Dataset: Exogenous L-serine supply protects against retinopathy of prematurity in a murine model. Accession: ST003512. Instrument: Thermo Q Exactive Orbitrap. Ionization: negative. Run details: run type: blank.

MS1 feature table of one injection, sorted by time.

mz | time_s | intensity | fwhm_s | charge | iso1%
332.8362 | 776 | 9.5e3 | 13 | - | -
494.8011 | 776 | 8.5e3 | 18 | - | -
423.1504 | 776 | 7.2e3 | 11 | - | -
283.8000 | 776 | 7.1e3 | 44 | - | -
187.2161 | 776 | 6.7e3 | 16 | - | -
292.7660 | 776 | 6.4e3 | 29 | - | -
86.1877 | 776 | 5.7e3 | 16 | - | -
86.8513 | 776 | 5.5e3 | 18 | - | -
489.9121 | 776 | 5.4e3 | 5 | - | -
82.9823 | 776 | 5.4e3 | 7 | - | -
456.8065 | 777 | 2.8e4 | 16 | - | -
152.9160 | 777 | 2.1e4 | 19 | - | -
338.8530 | 777 | 1.5e4 | 15 | - | -
221.9365 | 777 | 1.0e4 | 15 | - | -
217.9074 | 777 | 1.0e4 | 13 | - | -
827.9506 | 777 | 8.7e3 | 8 | - | -
310.8595 | 777 | 6.5e3 | 8 | - | -
196.0614 | 777 | 5.6e3 | 16 | - | -
238.8901 | 778 | 1.5e4 | 18 | - | -
88.4894 | 778 | 1.0e4 | 16 | - | -
158.9331 | 778 | 1.0e4 | 12 | - | -
78.3853 | 778 | 8.9e3 | 22 | - | -
98.9725 | 778 | 8.2e3 | 8 | - | -
272.9132 | 780 | 2.1e4 | 5 | - | -
336.8666 | 780 | 1.5e4 | 7 | - | -
253.9130 | 780 | 1.3e4 | 11 | - | -
204.0875 | 780 | 6.8e3 | 25 | - | -
97.0393 | 780 | 6.0e3 | 43 | - | -
505.9869 | 780 | 5.9e3 | 10 | - | -
238.8995 | 781 | 1.5e4 | 29 | - | -
274.8956 | 781 | 1.0e4 | 10 | - | -
271.9237 | 781 | 9.7e3 | 10 | - | -
276.8844 | 781 | 9.1e3 | 10 | - | -
312.9709 | 781 | 7.6e3 | 14 | - | -
426.8782 | 781 | 7.4e3 | 11 | - | -
272.9203 | 781 | 6.9e3 | 8 | - | -
314.8944 | 781 | 5.8e3 | 11 | - | -
228.9197 | 783 | 3.0e4 | 10 | - | -
196.8934 | 783 | 2.7e4 | 14 | - | -
356.0399 | 783 | 2.4e4 | 10 | - | -
